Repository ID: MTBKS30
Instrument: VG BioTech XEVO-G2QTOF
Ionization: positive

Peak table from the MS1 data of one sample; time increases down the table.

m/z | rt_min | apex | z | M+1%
349.181 | 11.05 | 2.8e2 | - | -
351.187 | 11.05 | 2.1e2 | - | -
169.084 | 11.05 | 1.4e2 | - | -
102.093 | 11.05 | 1.3e2 | - | -
153.140 | 11.06 | 3.3e2 | - | -
335.195 | 11.06 | 2.7e2 | - | -
391.280 | 11.06 | 2.5e2 | - | -
271.283 | 11.06 | 2.5e2 | - | -
136.021 | 11.06 | 2.4e2 | - | -
268.085 | 11.06 | 2.1e2 | - | -
611.329 | 11.06 | 1.7e2 | - | -
384.346 | 11.06 | 1.4e2 | - | -
102.074 | 11.06 | 1.2e2 | - | -
541.223 | 11.10 | 1.6e2 | - | -
158.117 | 11.10 | 1.6e2 | - | -
449.110 | 11.10 | 1.2e2 | - | -
142.098 | 11.11 | 3.5e2 | - | -
254.153 | 11.11 | 2.7e2 | - | -
198.149 | 11.11 | 1.7e2 | - | -
469.269 | 11.11 | 1.2e2 | - | -
525.217 | 11.12 | 2.7e2 | - | -
199.177 | 11.12 | 1.7e2 | - | -
114.093 | 11.12 | 1.3e2 | - | -
504.306 | 11.12 | 1.2e2 | - | -
281.244 | 11.15 | 4.0e2 | - | -
297.243 | 11.15 | 2.2e2 | - | -
136.025 | 11.15 | 2.1e2 | - | -
281.296 | 11.15 | 1.4e2 | - | -
343.230 | 11.15 | 1.2e2 | - | -
587.327 | 11.15 | 1.2e2 | - | -
170.093 | 11.16 | 2.2e2 | - | -
191.957 | 11.16 | 1.7e2 | - | -
105.954 | 11.16 | 1.2e2 | - | -
240.163 | 11.17 | 3.0e2 | - | -
202.183 | 11.17 | 1.6e2 | - | -
570.471 | 11.17 | 1.1e2 | - | -
102.132 | 11.18 | 2.7e2 | - | -
207.160 | 11.18 | 2.2e2 | - | -
187.124 | 11.18 | 1.9e2 | - | -
236.137 | 11.18 | 1.5e2 | - | -
415.194 | 11.18 | 1.3e2 | - | -
245.116 | 11.20 | 4.0e2 | - | -
284.909 | 11.20 | 1.6e2 | - | -
391.293 | 11.20 | 1.5e2 | - | -
140.109 | 11.20 | 1.1e2 | - | -
251.190 | 11.23 | 2.9e2 | - | -
565.150 | 11.23 | 1.9e2 | - | -
236.958 | 11.23 | 1.4e2 | - | -
233.073 | 11.23 | 1.2e2 | - | -
365.169 | 11.23 | 1.1e2 | - | -
184.985 | 11.24 | 2.1e2 | - | -
425.161 | 11.24 | 1.9e2 | - | -
226.182 | 11.24 | 1.5e2 | - | -
781.517 | 11.24 | 1.4e2 | - | -
473.320 | 11.25 | 1.8e2 | - | -
70.066 | 11.25 | 1.3e2 | - | -
153.137 | 11.26 | 4.3e2 | - | -
158.116 | 11.26 | 1.8e2 | - | -
103.955 | 11.26 | 1.5e2 | - | -
86.079 | 11.26 | 1.5e2 | - | -
415.278 | 11.26 | 1.4e2 | - | -
504.301 | 11.26 | 1.1e2 | - | -
130.159 | 11.27 | 3.6e2 | - | -
271.271 | 11.27 | 2.9e2 | - | -
281.250 | 11.27 | 2.4e2 | - | -
182.191 | 11.27 | 1.6e2 | - | -
88.075 | 11.27 | 1.4e2 | - | -
158.118 | 11.28 | 1.8e2 | - | -
198.152 | 11.28 | 1.4e2 | - | -
170.096 | 11.29 | 3.5e2 | - | -
236.143 | 11.29 | 2.5e2 | - | -
423.301 | 11.29 | 1.8e2 | - | -
102.091 | 11.29 | 1.6e2 | - | -
649.429 | 11.29 | 1.4e2 | - | -
415.180 | 11.29 | 1.3e2 | - | -
135.079 | 11.29 | 1.2e2 | - | -
202.179 | 11.30 | 3.2e2 | - | -
207.158 | 11.30 | 2.8e2 | - | -
198.148 | 11.30 | 2.1e2 | - | -
207.165 | 11.30 | 1.5e2 | - | -
102.073 | 11.30 | 1.5e2 | - | -
281.244 | 11.30 | 1.4e2 | - | -
150.932 | 11.30 | 1.1e2 | - | -
145.985 | 11.30 | 1.1e2 | - | -
299.200 | 11.31 | 3.3e2 | - | -
184.134 | 11.31 | 3.2e2 | - | -
142.099 | 11.31 | 2.0e2 | - | -
171.141 | 11.31 | 1.8e2 | - | -
189.964 | 11.33 | 1.3e2 | - | -
181.121 | 11.33 | 1.2e2 | - | -
235.182 | 11.34 | 3.9e2 | - | -
100.075 | 11.34 | 3.2e2 | - | -
200.125 | 11.34 | 3.0e2 | - | -
351.200 | 11.34 | 2.3e2 | - | -
234.962 | 11.34 | 2.1e2 | - | -
526.242 | 11.34 | 1.6e2 | - | -
191.961 | 11.34 | 1.5e2 | - | -
240.159 | 11.37 | 3.7e2 | - | -
254.156 | 11.37 | 2.6e2 | - | -
349.181 | 11.37 | 2.5e2 | - | -
140.108 | 11.37 | 1.8e2 | - | -
233.082 | 11.37 | 1.7e2 | - | -
158.115 | 11.37 | 1.4e2 | - | -
413.170 | 11.37 | 1.3e2 | - | -
112.085 | 11.37 | 1.2e2 | - | -
245.111 | 11.38 | 3.9e2 | - | -
202.176 | 11.38 | 3.0e2 | - | -
251.185 | 11.38 | 2.6e2 | - | -
225.163 | 11.38 | 2.2e2 | - | -
158.154 | 11.38 | 1.3e2 | - | -
409.161 | 11.38 | 1.3e2 | - | -
353.208 | 11.39 | 1.9e2 | - | -
365.174 | 11.40 | 2.5e2 | - | -
202.185 | 11.40 | 2.0e2 | - | -
283.261 | 11.40 | 1.5e2 | - | -
631.114 | 11.43 | 3.0e2 | 1 | 48
565.149 | 11.43 | 2.8e2 | - | -
170.099 | 11.43 | 2.0e2 | - | -
279.103 | 11.43 | 1.3e2 | - | -
114.091 | 11.44 | 1.5e2 | - | -
225.165 | 11.45 | 2.6e2 | - | -
112.088 | 11.45 | 2.0e2 | - | -
384.353 | 11.45 | 1.5e2 | - | -
234.963 | 11.46 | 3.1e2 | - | -
202.180 | 11.46 | 2.6e2 | - | -
187.127 | 11.46 | 2.5e2 | - | -
369.209 | 11.46 | 2.1e2 | - | -
289.145 | 11.47 | 3.5e2 | - | -
275.125 | 11.47 | 1.7e2 | - | -
399.190 | 11.47 | 1.6e2 | - | -
200.162 | 11.47 | 1.5e2 | - | -
985.631 | 11.47 | 1.3e2 | - | -
143.126 | 11.50 | 3.3e2 | - | -
167.034 | 11.50 | 2.6e2 | - | -
282.308 | 11.50 | 2.0e2 | - | -
354.406 | 11.50 | 1.9e2 | - | -
425.155 | 11.50 | 1.3e2 | - | -
365.159 | 11.50 | 1.2e2 | - | -
607.300 | 11.52 | 2.9e2 | - | -
431.241 | 11.52 | 2.7e2 | - | -
512.806 | 11.52 | 2.2e2 | 2 | 51
789.619 | 11.52 | 1.6e2 | - | -
468.278 | 11.53 | 3.0e2 | - | -
534.325 | 11.53 | 2.7e2 | - | -
430.249 | 11.53 | 2.5e2 | - | -
479.825 | 11.53 | 2.3e2 | - | -
985.650 | 11.53 | 2.0e2 | - | -
556.328 | 11.53 | 1.8e2 | - | -
788.605 | 11.53 | 1.8e2 | - | -
535.316 | 11.53 | 1.7e2 | - | -
409.273 | 11.54 | 2.4e2 | - | -
656.528 | 11.54 | 2.2e2 | - | -
347.178 | 11.54 | 1.9e2 | - | -
534.306 | 11.54 | 1.5e2 | - | -
198.149 | 11.54 | 1.4e2 | - | -
855.574 | 11.55 | 1.8e2 | - | -
766.485 | 11.55 | 1.6e2 | - | -
363.150 | 11.55 | 1.3e2 | - | -
744.584 | 11.56 | 2.9e2 | - | -
235.180 | 11.56 | 1.8e2 | - | -
565.155 | 11.56 | 1.8e2 | - | -
767.485 | 11.56 | 1.5e2 | - | -
202.175 | 11.56 | 1.5e2 | - | -
383.181 | 11.56 | 1.5e2 | - | -
631.125 | 11.56 | 1.4e2 | - | -
281.246 | 11.56 | 1.4e2 | - | -
427.167 | 11.56 | 1.1e2 | - | -
351.192 | 11.57 | 3.8e2 | - | -
353.213 | 11.57 | 2.5e2 | - | -
700.568 | 11.57 | 2.4e2 | - | -
656.543 | 11.57 | 2.1e2 | - | -
240.164 | 11.57 | 1.8e2 | - | -
787.464 | 11.57 | 1.2e2 | - | -
350.176 | 11.57 | 1.1e2 | - | -
88.077 | 11.57 | 1.1e2 | - | -
941.602 | 11.58 | 3.7e2 | - | -
568.479 | 11.58 | 3.4e2 | - | -
191.958 | 11.58 | 1.3e2 | - | -
129.109 | 11.58 | 1.2e2 | - | -
766.527 | 11.59 | 3.9e2 | - | -
854.581 | 11.59 | 2.6e2 | - | -
568.486 | 11.59 | 2.3e2 | - | -
898.602 | 11.59 | 1.7e2 | 1 | 65
187.132 | 11.59 | 1.6e2 | - | -
275.126 | 11.59 | 1.3e2 | - | -
723.510 | 11.59 | 1.2e2 | - | -
766.513 | 11.60 | 4.1e2 | 1 | 46
853.589 | 11.60 | 2.5e2 | - | -
524.457 | 11.60 | 2.5e2 | - | -
786.453 | 11.60 | 2.0e2 | - | -
508.452 | 11.60 | 2.0e2 | - | -
236.961 | 11.63 | 2.7e2 | - | -
590.402 | 11.63 | 2.3e2 | - | -
122.924 | 11.63 | 2.1e2 | - | -
345.036 | 11.63 | 1.8e2 | - | -
289.154 | 11.63 | 1.4e2 | - | -
338.330 | 11.63 | 1.2e2 | - | -
130.161 | 11.64 | 3.6e2 | - | -
897.572 | 11.64 | 3.3e2 | - | -
225.168 | 11.64 | 2.8e2 | - | -
897.605 | 11.64 | 2.5e2 | - | -
187.124 | 11.64 | 2.2e2 | - | -
234.966 | 11.64 | 1.9e2 | - | -
86.080 | 11.64 | 1.3e2 | - | -
657.536 | 11.64 | 1.3e2 | - | -
490.290 | 11.65 | 2.9e2 | - | -
634.426 | 11.65 | 2.1e2 | - | -
722.500 | 11.65 | 1.4e2 | - | -
525.234 | 11.66 | 3.9e2 | - | -
143.129 | 11.66 | 2.7e2 | - | -
413.291 | 11.66 | 2.4e2 | - | -
235.136 | 11.66 | 2.0e2 | - | -
207.156 | 11.66 | 1.6e2 | - | -
365.163 | 11.67 | 4.0e2 | - | -
124.088 | 11.67 | 3.7e2 | - | -
231.098 | 11.67 | 2.9e2 | - | -
810.553 | 11.67 | 2.5e2 | 1 | 26
565.141 | 11.67 | 2.3e2 | - | -
234.962 | 11.67 | 2.2e2 | - | -
184.134 | 11.67 | 2.0e2 | - | -
235.175 | 11.67 | 1.3e2 | - | -
153.134 | 11.67 | 2.4e2 | - | -
811.525 | 11.67 | 1.6e2 | - | -
428.997 | 11.67 | 1.1e2 | - | -
353.211 | 11.68 | 2.3e2 | - | -
419.309 | 11.69 | 3.3e2 | - | -
369.202 | 11.69 | 2.0e2 | - | -
381.161 | 11.69 | 1.5e2 | - | -
441.254 | 11.69 | 1.2e2 | - | -
140.107 | 11.69 | 1.2e2 | - | -
246.120 | 11.69 | 1.1e2 | - | -
112.018 | 11.69 | 1.1e2 | - | -
365.168 | 11.70 | 2.8e2 | - | -
509.223 | 11.70 | 1.2e2 | - | -
351.196 | 11.71 | 4.1e2 | - | -
353.206 | 11.71 | 2.6e2 | - | -
501.356 | 11.71 | 2.4e2 | - | -
429.236 | 11.71 | 2.2e2 | - | -
170.098 | 11.71 | 2.0e2 | - | -
132.137 | 11.71 | 1.7e2 | - | -
541.220 | 11.71 | 1.5e2 | - | -
425.161 | 11.72 | 1.8e2 | - | -
149.024 | 11.72 | 1.3e2 | - | -
198.151 | 11.72 | 1.1e2 | - | -
102.131 | 11.72 | 3.6e2 | - | -
458.273 | 11.72 | 3.3e2 | - | -
363.157 | 11.72 | 2.5e2 | - | -
420.316 | 11.72 | 2.2e2 | - | -
338.344 | 11.72 | 2.0e2 | - | -
381.172 | 11.72 | 1.9e2 | - | -
129.065 | 11.72 | 1.6e2 | - | -
677.461 | 11.72 | 1.5e2 | - | -
545.391 | 11.72 | 1.1e2 | - | -
367.187 | 11.73 | 3.8e2 | - | -
419.304 | 11.73 | 2.1e2 | - | -
337.209 | 11.73 | 1.8e2 | - | -
721.507 | 11.73 | 1.4e2 | - | -
130.159 | 11.76 | 3.8e2 | - | -
233.079 | 11.76 | 2.9e2 | - | -
187.128 | 11.76 | 2.7e2 | - | -
136.021 | 11.76 | 2.3e2 | - | -
279.095 | 11.76 | 1.9e2 | - | -
182.194 | 11.76 | 1.7e2 | - | -
509.321 | 11.76 | 1.6e2 | - | -
369.193 | 11.76 | 1.5e2 | - | -
158.114 | 11.76 | 1.4e2 | - | -
419.316 | 11.77 | 3.6e2 | - | -
235.178 | 11.77 | 1.5e2 | - | -
381.156 | 11.77 | 1.2e2 | - | -
457.264 | 11.78 | 4.1e2 | - | -
338.338 | 11.78 | 1.4e2 | - | -
809.553 | 11.78 | 1.3e2 | - | -
170.092 | 11.79 | 2.0e2 | - | -
207.163 | 11.79 | 1.6e2 | - | -
135.079 | 11.79 | 1.5e2 | - | -
143.124 | 11.80 | 2.7e2 | - | -
114.089 | 11.80 | 1.2e2 | - | -
367.192 | 11.81 | 4.1e2 | - | -
391.283 | 11.81 | 1.5e2 | - | -
347.180 | 11.81 | 1.4e2 | - | -
202.179 | 11.82 | 1.9e2 | - | -
132.138 | 11.82 | 1.2e2 | - | -
153.139 | 11.82 | 4.2e2 | - | -
164.936 | 11.82 | 1.7e2 | - | -
275.131 | 11.82 | 1.4e2 | - | -
279.102 | 11.82 | 1.4e2 | - | -
184.987 | 11.82 | 1.2e2 | - | -
471.297 | 11.82 | 1.1e2 | - | -
240.158 | 11.83 | 2.2e2 | - | -
235.183 | 11.83 | 1.5e2 | - | -
747.396 | 11.83 | 1.3e2 | - | -
233.075 | 11.84 | 2.0e2 | - | -
184.133 | 11.84 | 1.5e2 | - | -
707.382 | 11.84 | 1.3e2 | - | -
397.160 | 11.85 | 1.6e2 | - | -
413.178 | 11.85 | 1.6e2 | - | -
637.394 | 11.85 | 1.5e2 | - | -
234.960 | 11.86 | 1.9e2 | - | -
136.020 | 11.87 | 1.2e2 | - | -
787.439 | 11.88 | 2.5e2 | - | -
103.131 | 11.88 | 1.5e2 | - | -
507.211 | 11.88 | 1.3e2 | - | -
792.569 | 11.88 | 1.3e2 | - | -
191.961 | 11.88 | 1.2e2 | - | -
88.076 | 11.88 | 1.1e2 | - | -
351.195 | 11.91 | 3.4e2 | - | -
143.126 | 11.91 | 3.1e2 | - | -
354.407 | 11.91 | 2.8e2 | - | -
130.161 | 11.91 | 2.7e2 | - | -
200.127 | 11.91 | 2.3e2 | - | -
139.914 | 11.91 | 1.4e2 | - | -
369.204 | 11.91 | 1.4e2 | - | -
146.980 | 11.92 | 3.9e2 | - | -
111.018 | 11.92 | 3.0e2 | - | -
233.083 | 11.92 | 2.0e2 | - | -
570.347 | 11.92 | 1.6e2 | 2 | 59
515.869 | 11.92 | 1.5e2 | - | -
102.074 | 11.92 | 1.1e2 | - | -
425.158 | 11.93 | 2.0e2 | - | -
200.164 | 11.93 | 1.9e2 | - | -
482.795 | 11.93 | 1.5e2 | - | -
146.978 | 11.93 | 3.7e2 | - | -
236.962 | 11.93 | 3.1e2 | - | -
969.643 | 11.93 | 2.7e2 | - | -
926.628 | 11.93 | 1.9e2 | - | -
882.604 | 11.93 | 1.9e2 | - | -
515.849 | 11.93 | 1.7e2 | - | -
254.155 | 11.94 | 4.2e2 | - | -
881.616 | 11.94 | 3.3e2 | 1 | 55
335.201 | 11.94 | 3.0e2 | - | -
838.577 | 11.94 | 2.1e2 | - | -
202.180 | 11.94 | 1.9e2 | - | -
429.232 | 11.94 | 1.5e2 | - | -
391.287 | 11.94 | 1.5e2 | - | -
129.063 | 11.94 | 1.3e2 | - | -
548.849 | 11.94 | 1.2e2 | - | -
548.337 | 11.95 | 3.6e2 | - | -
240.158 | 11.95 | 2.8e2 | - | -
339.342 | 11.95 | 2.6e2 | - | -
493.838 | 11.95 | 2.1e2 | - | -
231.095 | 11.95 | 1.9e2 | - | -
441.258 | 11.95 | 1.4e2 | - | -
881.577 | 11.96 | 3.2e2 | - | -
353.215 | 11.96 | 2.3e2 | - | -
527.322 | 11.96 | 1.8e2 | - | -
883.598 | 11.96 | 1.5e2 | - | -
236.143 | 11.96 | 1.5e2 | - | -
483.291 | 11.96 | 1.5e2 | - | -
112.087 | 11.96 | 1.4e2 | - | -
425.153 | 11.96 | 1.2e2 | - | -
100.076 | 11.96 | 1.2e2 | - | -
925.618 | 11.97 | 4.4e2 | 1 | 32
749.502 | 11.97 | 4.1e2 | - | -
565.147 | 11.97 | 2.0e2 | - | -
145.985 | 11.97 | 1.3e2 | - | -
383.185 | 11.97 | 2.0e2 | - | -
202.174 | 11.97 | 1.8e2 | - | -
86.079 | 11.97 | 1.7e2 | - | -
381.173 | 11.97 | 1.6e2 | - | -
136.023 | 11.97 | 1.5e2 | - | -
926.646 | 11.97 | 1.2e2 | - | -
429.006 | 11.98 | 1.5e2 | - | -
289.142 | 11.99 | 4.3e2 | - | -
100.074 | 11.99 | 2.3e2 | - | -
640.534 | 11.99 | 2.2e2 | - | -
142.097 | 11.99 | 1.7e2 | - | -
153.137 | 12.00 | 4.0e2 | - | -
365.170 | 12.00 | 3.0e2 | - | -
526.319 | 12.00 | 2.8e2 | - | -
428.998 | 12.00 | 2.4e2 | - | -
684.567 | 12.00 | 1.7e2 | - | -
335.203 | 12.01 | 3.6e2 | - | -
661.476 | 12.01 | 2.9e2 | - | -
705.500 | 12.01 | 2.8e2 | - | -
794.554 | 12.01 | 2.5e2 | - | -
353.210 | 12.01 | 2.1e2 | - | -
136.020 | 12.01 | 1.8e2 | - | -
839.576 | 12.01 | 1.2e2 | - | -
749.527 | 12.01 | 3.1e2 | 1 | 66
573.412 | 12.01 | 2.6e2 | - | -
619.448 | 12.01 | 1.6e2 | - | -
158.116 | 12.01 | 1.2e2 | - | -
354.400 | 12.02 | 1.9e2 | - | -
129.068 | 12.02 | 1.8e2 | - | -
504.804 | 12.02 | 1.8e2 | - | -
728.585 | 12.02 | 1.5e2 | - | -
618.440 | 12.02 | 1.4e2 | - | -
662.465 | 12.02 | 1.3e2 | - | -
337.217 | 12.02 | 1.2e2 | - | -
413.173 | 12.02 | 1.1e2 | - | -
441.336 | 12.05 | 4.2e2 | - | -
171.148 | 12.05 | 3.7e2 | - | -
198.153 | 12.05 | 1.6e2 | - | -
641.538 | 12.05 | 1.2e2 | - | -
349.184 | 12.06 | 2.1e2 | - | -
429.238 | 12.06 | 1.8e2 | - | -
246.117 | 12.06 | 1.1e2 | - | -
225.164 | 12.07 | 1.6e2 | - | -
121.064 | 12.07 | 1.4e2 | - | -
135.080 | 12.07 | 1.4e2 | - | -
